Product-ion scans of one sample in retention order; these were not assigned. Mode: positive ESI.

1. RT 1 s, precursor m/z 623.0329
s > 40 %:
540.005; 623.031
m 10–40 %:
331.953; 393.970; 413.976; 415.971; 455.986; 475.991; 477.989; 541.008; 558.012
w ≤ 10 %:
269.936; 287.945; 289.940; 290.931; 291.938; 333.951; 351.960; 353.958; 373.960; 457.983; 478.984

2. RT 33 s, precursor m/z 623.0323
s > 40 %:
477.991; 540.007; 623.032
m 10–40 %:
331.952; 393.970; 413.976; 415.969; 455.986; 475.996; 541.009; 558.018
w ≤ 10 %:
269.936; 289.945; 290.926; 329.959; 333.950; 351.958; 353.962; 373.965; 395.968; 457.985; 478.990

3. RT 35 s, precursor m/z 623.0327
s > 40 %:
540.007; 623.033
m 10–40 %:
331.955; 351.960; 393.971; 413.979; 415.969; 455.987; 475.995; 477.988; 558.018
w ≤ 10 %:
269.936; 287.948; 289.944; 349.965; 352.946; 373.961; 395.968; 457.984; 478.984; 541.006; 559.026

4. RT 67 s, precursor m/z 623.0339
s > 40 %:
477.986; 540.006; 623.032
m 10–40 %:
331.954; 393.969; 413.975; 415.975; 455.986; 475.993; 541.010; 558.019
w ≤ 10 %:
269.936; 287.949; 289.943; 290.927; 291.939; 329.959; 351.958; 353.958; 373.967; 457.987; 478.986

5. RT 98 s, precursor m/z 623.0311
s > 40 %:
477.987; 540.006; 623.032
m 10–40 %:
331.955; 393.970; 413.976; 415.974; 455.989; 475.992; 541.009; 558.015
w ≤ 10 %:
269.942; 287.950; 289.942; 290.925; 291.940; 333.947; 351.960; 373.958; 395.964; 457.982; 478.991

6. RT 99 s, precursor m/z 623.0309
s > 40 %:
477.990; 540.006; 623.030
m 10–40 %:
331.952; 351.962; 393.972; 413.976; 415.969; 455.987; 475.990; 541.007; 558.016
w ≤ 10 %:
269.934; 287.943; 289.943; 290.929; 333.947; 353.955; 395.965; 457.982; 478.988; 539.895

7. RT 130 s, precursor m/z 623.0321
s > 40 %:
540.005; 623.031
m 10–40 %:
331.952; 393.967; 413.976; 415.971; 455.987; 475.993; 477.990; 541.006; 558.014
w ≤ 10 %:
245.931; 274.933; 289.941; 290.929; 333.945; 351.957; 373.959; 395.967; 457.982; 478.979; 559.021

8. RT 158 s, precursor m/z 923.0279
s > 40 %:
301.073
m 10–40 %:
302.072
w ≤ 10 %:
923.036

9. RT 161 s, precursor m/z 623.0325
s > 40 %:
540.004; 623.032
m 10–40 %:
289.943; 331.952; 393.969; 413.977; 415.973; 455.985; 475.991; 477.988; 541.005; 558.015
w ≤ 10 %:
287.948; 290.925; 291.943; 292.928; 351.962; 373.961; 395.965; 457.980; 478.980; 559.020

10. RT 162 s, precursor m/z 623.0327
s > 40 %:
540.007; 623.031
m 10–40 %:
331.955; 393.969; 413.976; 415.973; 455.988; 475.994; 477.988; 541.010; 558.018
w ≤ 10 %:
269.938; 287.945; 289.943; 290.930; 311.952; 351.959; 353.948; 373.961; 391.978; 457.985; 478.980

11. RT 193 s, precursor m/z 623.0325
s > 40 %:
540.006; 623.031
m 10–40 %:
331.951; 393.972; 413.972; 415.972; 455.987; 475.992; 477.986; 541.007; 558.016
w ≤ 10 %:
269.937; 287.949; 289.946; 290.927; 292.922; 351.960; 373.962; 395.969; 457.980; 559.022

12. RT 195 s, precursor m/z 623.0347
s > 40 %:
540.006; 623.031
m 10–40 %:
331.954; 393.971; 413.975; 415.971; 455.987; 475.991; 477.991; 541.006; 558.021
w ≤ 10 %:
269.940; 289.945; 290.928; 291.941; 329.953; 333.951; 351.960; 353.957; 395.971; 457.987; 478.998

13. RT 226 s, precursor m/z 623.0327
s > 40 %:
477.990; 540.006; 623.031
m 10–40 %:
331.955; 351.960; 393.970; 413.976; 415.971; 455.988; 475.994; 558.018
w ≤ 10 %:
125.993; 269.936; 287.945; 289.940; 290.928; 291.939; 329.960; 395.965; 457.981; 478.986; 541.004

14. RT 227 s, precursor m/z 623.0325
s > 40 %:
477.989; 540.004; 623.032
m 10–40 %:
331.954; 393.970; 413.978; 415.966; 455.987; 475.992; 541.010; 558.017
w ≤ 10 %:
287.948; 289.942; 290.926; 291.939; 329.952; 349.962; 351.957; 353.956; 395.966; 457.983; 478.991

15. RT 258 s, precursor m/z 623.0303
s > 40 %:
540.006; 623.031
m 10–40 %:
331.954; 393.971; 413.971; 415.972; 455.988; 475.995; 477.990; 558.017
w ≤ 10 %:
269.938; 287.949; 289.945; 290.928; 329.951; 351.957; 353.956; 371.968; 373.968; 457.985; 478.984; 541.010

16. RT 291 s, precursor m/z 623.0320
s > 40 %:
540.005; 623.032
m 10–40 %:
331.953; 351.960; 393.972; 413.978; 415.970; 455.987; 475.996; 477.986; 541.010; 558.017
w ≤ 10 %:
269.943; 289.946; 290.926; 291.935; 329.952; 353.948; 395.968; 457.980; 478.994; 559.010

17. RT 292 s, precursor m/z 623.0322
s > 40 %:
477.988; 540.006; 623.035
m 10–40 %:
331.955; 393.968; 413.976; 415.968; 455.986; 475.993; 541.012; 558.017
w ≤ 10 %:
269.941; 289.944; 291.931; 311.945; 329.960; 351.958; 353.959; 373.961; 395.969; 457.978; 478.991

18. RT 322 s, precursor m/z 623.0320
s > 40 %:
477.989; 540.005; 623.031
m 10–40 %:
351.962; 393.970; 413.971; 415.972; 455.987; 475.994; 541.011; 558.018
w ≤ 10 %:
287.949; 289.944; 331.956; 333.954; 349.963; 353.956; 416.958; 457.983; 478.975; 539.883; 559.019

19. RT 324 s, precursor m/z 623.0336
s > 40 %:
540.006; 623.035
m 10–40 %:
331.954; 393.969; 413.974; 415.973; 455.981; 475.992; 477.985; 541.006; 558.020
w ≤ 10 %:
287.946; 289.941; 290.934; 311.946; 351.962; 353.946; 373.964; 395.963; 457.974; 478.988; 496.005

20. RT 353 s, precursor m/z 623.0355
s > 40 %:
477.989; 540.004; 623.031
m 10–40 %:
331.953; 333.947; 393.967; 413.976; 415.970; 455.985; 475.992; 541.007; 558.012
w ≤ 10 %:
125.994; 289.942; 290.928; 351.958; 353.952; 373.959; 395.967; 457.993; 478.993; 559.025

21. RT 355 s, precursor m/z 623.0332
s > 40 %:
540.006; 623.033
m 10–40 %:
331.953; 393.972; 413.979; 415.975; 455.981; 475.995; 477.988; 541.001; 558.016
w ≤ 10 %:
168.005; 269.938; 289.944; 290.926; 291.942; 311.946; 351.963; 353.954; 416.963; 457.981; 478.994

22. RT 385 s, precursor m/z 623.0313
s > 40 %:
477.989; 540.006; 623.034
m 10–40 %:
331.944; 393.966; 413.975; 415.970; 455.982; 475.994; 541.003; 558.020
w ≤ 10 %:
125.998; 269.936; 287.952; 289.942; 291.941; 292.934; 333.954; 349.967; 351.961; 353.961; 457.968

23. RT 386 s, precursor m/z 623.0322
s > 40 %:
540.005; 623.035
m 10–40 %:
331.955; 393.969; 413.977; 415.970; 455.987; 475.994; 477.988; 541.011; 558.016
w ≤ 10 %:
125.994; 248.982; 289.942; 329.945; 333.952; 349.966; 351.958; 457.980; 478.982; 559.014

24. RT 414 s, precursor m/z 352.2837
s > 40 %:
184.073; 264.272
m 10–40 %:
184.004; 265.274
w ≤ 10 %:
111.080; 125.001; 135.121; 185.071; 225.098; 237.234; 256.255; 266.275

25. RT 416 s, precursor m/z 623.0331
s > 40 %:
540.008; 623.031
m 10–40 %:
331.953; 393.971; 413.981; 415.964; 455.993; 475.988; 477.990; 541.011; 558.017
w ≤ 10 %:
245.938; 269.934; 274.926; 287.943; 311.948; 329.957; 333.953; 351.964; 353.958; 373.955; 457.989

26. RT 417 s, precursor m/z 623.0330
s > 40 %:
540.007; 623.031
m 10–40 %:
331.952; 393.967; 413.971; 415.973; 455.983; 475.989; 477.985; 541.004; 558.021
w ≤ 10 %:
125.994; 245.940; 274.931; 289.950; 291.939; 351.959; 373.964; 415.929; 457.979; 539.893; 559.012

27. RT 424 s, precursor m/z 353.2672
s > 40 %:
184.073; 264.264
m 10–40 %:
125.001; 265.268
w ≤ 10 %:
151.080; 185.076; 256.260; 264.185; 266.255

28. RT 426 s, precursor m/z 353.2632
s > 40 %:
184.074; 264.270
m 10–40 %:
185.079
w ≤ 10 %:
124.994; 236.241; 264.222; 265.268

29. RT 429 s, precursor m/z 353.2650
s > 40 %:
184.074; 264.269
m 10–40 %:
125.004; 265.267
w ≤ 10 %:
95.091; 96.958; 98.985; 184.013; 185.076; 236.233; 264.223

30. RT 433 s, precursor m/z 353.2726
s > 40 %:
184.074; 264.268
m 10–40 %:
125.005; 265.267
w ≤ 10 %:
95.089; 185.081; 250.266

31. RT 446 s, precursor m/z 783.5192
s > 40 %:
184.076
m 10–40 %:
146.979; 542.487; 598.545; 666.484
w ≤ 10 %:
126.053; 146.950; 158.975; 193.162; 226.952; 544.514; 600.520; 667.496; 722.526; 725.524; 726.580; 781.615

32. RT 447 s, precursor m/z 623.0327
s > 40 %:
540.005; 623.033
m 10–40 %:
331.959; 393.966; 413.976; 415.967; 455.986; 475.993; 477.989; 558.018
w ≤ 10 %:
125.994; 204.979; 287.950; 289.939; 292.924; 311.936; 351.951; 353.958; 373.960; 395.967; 457.966; 541.011

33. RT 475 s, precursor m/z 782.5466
s > 40 %:
184.073
m 10–40 %:
146.981; 599.491
w ≤ 10 %:
135.005; 175.034; 184.022; 250.968; 368.886; 516.826; 526.168; 542.467; 564.794; 576.585; 600.498; 655.436; 723.470; 723.536; 724.495

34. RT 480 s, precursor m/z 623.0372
s > 40 %:
477.991; 540.007; 623.034
m 10–40 %:
331.952; 351.961; 393.972; 413.970; 415.974; 455.983; 475.988; 541.010; 558.017
w ≤ 10 %:
206.973; 269.931; 274.933; 289.947; 290.937; 292.920; 311.947; 349.971; 395.977; 457.983

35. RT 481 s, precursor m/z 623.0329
s > 40 %:
540.004; 623.032
m 10–40 %:
291.937; 331.955; 351.958; 393.971; 413.971; 455.987; 475.990; 477.988; 539.927; 541.006; 558.021
w ≤ 10 %:
125.993; 290.927; 329.956; 352.941; 353.951; 373.968; 395.962; 415.978; 457.980

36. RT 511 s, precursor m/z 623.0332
s > 40 %:
540.003; 558.021; 623.030
m 10–40 %:
125.995; 216.923; 269.942; 331.951; 351.960; 393.971; 413.975; 415.971; 455.988; 457.987; 475.988; 477.988; 541.002
w ≤ 10 %:
158.966; 226.953; 270.975; 289.937; 351.935; 477.934

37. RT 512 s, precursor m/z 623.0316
s > 40 %:
477.989; 540.001; 623.034
m 10–40 %:
289.943; 352.939; 393.958; 413.979; 415.975; 455.992; 475.988; 541.002; 558.018
w ≤ 10 %:
216.916; 226.951; 274.939; 331.953; 351.948; 353.960; 435.969; 457.968; 477.940; 478.997

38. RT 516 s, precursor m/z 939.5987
s > 40 %:
939.599
w ≤ 10 %:
134.001; 158.965; 184.071; 200.951; 226.950; 239.093; 270.969; 326.911; 370.901; 388.748; 394.854; 428.802; 430.899; 463.737; 498.820; 530.825; 661.409; 739.569

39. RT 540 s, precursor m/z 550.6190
s > 40 %:
296.320; 298.341
m 10–40 %:
184.896; 309.331

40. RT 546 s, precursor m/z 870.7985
s > 40 %:
226.954
m 10–40 %:
158.960; 200.950; 294.937; 336.920; 362.924
w ≤ 10 %:
104.995; 135.008; 184.076; 216.905; 216.935; 270.978; 306.995; 310.920; 392.892; 394.887; 404.914; 409.943; 430.928; 460.780; 460.889; 556.441

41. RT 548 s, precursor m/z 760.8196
s > 40 %:
184.071; 216.922; 226.954; 335.340
m 10–40 %:
135.000; 158.966; 200.949; 218.920; 292.288; 294.940; 333.317; 336.331; 351.338; 352.902; 362.914; 369.344; 420.872
w ≤ 10 %:
161.134; 257.222; 284.820; 352.815; 353.907

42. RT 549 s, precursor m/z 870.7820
s > 40 %:
226.952
m 10–40 %:
158.968; 200.954; 216.924; 336.907; 362.927; 430.911
w ≤ 10 %:
163.050; 175.035; 218.925; 227.955; 270.975; 285.009; 294.954; 313.066; 326.890; 329.899; 336.880; 352.893; 498.837

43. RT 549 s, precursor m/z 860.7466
s > 40 %:
226.951
m 10–40 %:
158.966; 200.954; 216.926; 352.895
w ≤ 10 %:
135.003; 184.040; 218.905; 252.952; 284.916; 294.940; 310.822; 320.846; 326.903; 336.928; 352.821; 354.881; 358.863; 362.934; 420.883; 462.882; 520.805

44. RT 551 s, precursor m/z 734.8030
s > 40 %:
226.953
m 10–40 %:
135.008; 158.963; 200.952; 264.268; 308.317
w ≤ 10 %:
132.996; 175.149; 184.892; 190.936; 216.922; 226.738; 226.896; 258.912; 258.976; 266.286; 307.309; 323.313; 336.927; 362.917; 369.338; 394.879

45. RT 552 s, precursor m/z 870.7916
s > 40 %:
226.953
m 10–40 %:
158.961; 200.953; 268.944; 294.938; 336.929; 362.921; 394.882; 430.913
w ≤ 10 %:
216.926; 260.039; 270.980; 336.898; 431.919; 437.179; 460.860; 462.868; 472.898; 473.915; 488.867; 528.865; 530.867

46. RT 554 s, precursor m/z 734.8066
s > 40 %:
226.952
m 10–40 %:
135.001; 158.966; 200.956; 270.975; 294.940; 307.319; 323.299; 369.339
w ≤ 10 %:
174.964; 193.199; 216.921; 218.928; 242.936; 261.261; 266.284; 293.883; 307.284; 392.890; 430.927; 570.843; 692.658

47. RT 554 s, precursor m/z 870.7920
s > 40 %:
226.953
m 10–40 %:
158.966; 200.955; 216.918; 362.927; 430.915
w ≤ 10 %:
135.008; 140.978; 200.909; 227.937; 260.927; 268.935; 270.981; 294.942; 326.890; 328.878; 336.931; 344.876; 394.870; 404.901; 530.851; 867.618

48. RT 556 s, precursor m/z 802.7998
s > 40 %:
226.952
m 10–40 %:
158.966; 200.946; 326.905
w ≤ 10 %:
190.927; 216.904; 216.926; 218.916; 227.909; 242.916; 294.920; 324.903; 328.905; 336.934; 362.930; 396.895; 430.863; 430.902; 462.867; 464.916; 527.838; 532.906

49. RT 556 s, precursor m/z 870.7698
s > 40 %:
226.953
m 10–40 %:
158.971; 200.952; 216.925; 294.941; 362.920
w ≤ 10 %:
135.005; 227.950; 270.977; 306.916; 326.884; 336.920; 343.900; 362.867; 394.900; 395.896; 430.845; 430.904; 431.907; 464.926; 573.471; 867.714

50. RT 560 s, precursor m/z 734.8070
s > 40 %:
158.962; 226.954
m 10–40 %:
200.946; 216.921; 307.306; 326.880; 336.932; 369.353
w ≤ 10 %:
135.004; 184.073; 218.922; 242.843; 245.149; 270.970; 294.944; 307.240; 323.304; 324.898; 327.837; 362.924; 437.181; 691.654

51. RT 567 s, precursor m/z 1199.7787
s > 40 %:
1199.784
m 10–40 %:
226.953
w ≤ 10 %:
188.956; 216.924; 226.906; 343.184; 352.908; 362.916; 420.900; 488.880; 556.878; 592.854; 690.895; 694.832; 736.876; 760.832; 1197.814

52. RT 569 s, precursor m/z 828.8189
s > 40 %:
216.925; 226.952
m 10–40 %:
158.962; 200.958; 218.920; 354.893; 362.916; 420.877
w ≤ 10 %:
175.034; 184.073; 190.933; 226.867; 227.920; 227.958; 228.960; 284.029; 284.915; 294.926; 336.926; 352.896; 422.856; 488.428

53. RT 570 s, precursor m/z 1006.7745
s > 40 %:
226.951
m 10–40 %:
200.951; 216.924; 362.922; 394.872; 430.863; 430.910; 530.867
w ≤ 10 %:
158.964; 270.970; 294.939; 336.922; 352.902; 353.885; 404.906; 420.897; 460.874; 464.879; 472.880; 520.919; 770.944; 937.627

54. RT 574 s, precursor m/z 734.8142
s > 40 %:
158.962; 226.950
m 10–40 %:
200.953; 216.921; 270.984; 307.312; 323.297; 369.355
w ≤ 10 %:
175.036; 175.139; 227.946; 256.906; 266.289; 329.983; 362.916; 370.355; 385.055; 392.096; 392.894; 465.938; 691.693; 731.668

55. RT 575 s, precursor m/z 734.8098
s > 40 %:
226.953
m 10–40 %:
158.971; 200.951; 270.974; 307.310; 362.932
w ≤ 10 %:
119.076; 121.105; 135.006; 190.920; 216.920; 218.925; 226.907; 256.961; 258.903; 267.288; 294.938; 323.293; 369.340; 396.928; 430.909; 442.775

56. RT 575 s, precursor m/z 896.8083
s > 40 %:
226.954
m 10–40 %:
158.964; 216.925; 218.917; 352.899; 354.912; 362.926; 420.891
w ≤ 10 %:
106.954; 200.940; 226.912; 284.921; 284.958; 286.970; 336.919; 336.987; 352.375; 353.905; 422.879; 673.513; 692.559; 894.721

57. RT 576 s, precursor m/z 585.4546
s > 40 %:
132.964; 135.003; 158.966; 174.950; 176.068; 176.988; 184.896; 198.973; 200.958; 216.926; 226.917; 226.957; 242.839; 244.841; 333.179; 363.004; 460.964; 512.390; 515.306; 529.380

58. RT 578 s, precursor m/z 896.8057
s > 40 %:
226.952
m 10–40 %:
158.966; 200.949; 216.922; 352.893; 354.893; 420.868; 430.900
w ≤ 10 %:
218.921; 226.897; 227.954; 270.953; 284.923; 294.932; 336.889; 362.932; 452.830; 456.856; 472.922; 488.885; 520.824

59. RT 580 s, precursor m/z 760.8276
s > 40 %:
226.951
m 10–40 %:
158.967; 184.076; 200.954; 216.922; 218.917; 335.341; 351.339; 352.898; 369.344
w ≤ 10 %:
135.011; 175.155; 216.877; 227.954; 292.298; 294.309; 333.325; 349.311; 354.901; 362.923; 391.266; 420.873

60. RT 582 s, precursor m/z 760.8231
s > 40 %:
216.921; 226.952
m 10–40 %:
158.967; 184.072; 200.951; 218.916; 226.907; 335.343; 336.922; 351.333; 352.893; 369.343; 420.882; 422.883; 720.704
w ≤ 10 %:
292.302; 322.311; 333.325; 354.875; 362.919; 370.362; 719.681

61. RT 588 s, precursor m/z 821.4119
s > 40 %:
685.435; 686.443
m 10–40 %:
226.950
w ≤ 10 %:
158.968; 200.952; 216.917; 687.441

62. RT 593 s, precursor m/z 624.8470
s > 40 %:
216.923; 226.950; 622.033
m 10–40 %:
158.964; 200.953; 218.918; 413.965; 477.986; 540.004; 558.014; 621.901; 623.043
w ≤ 10 %:
216.890; 226.914; 311.934; 331.949; 336.945; 373.951; 455.993; 541.007; 622.964; 623.346

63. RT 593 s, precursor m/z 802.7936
s > 40 %:
226.952
m 10–40 %:
158.966; 362.927
w ≤ 10 %:
200.925; 200.955; 235.051; 270.983; 294.937; 336.916; 420.860; 430.920

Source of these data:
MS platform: maXis
Run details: run type: blank; method: positive mode LC-MS/MS, maXis
Study: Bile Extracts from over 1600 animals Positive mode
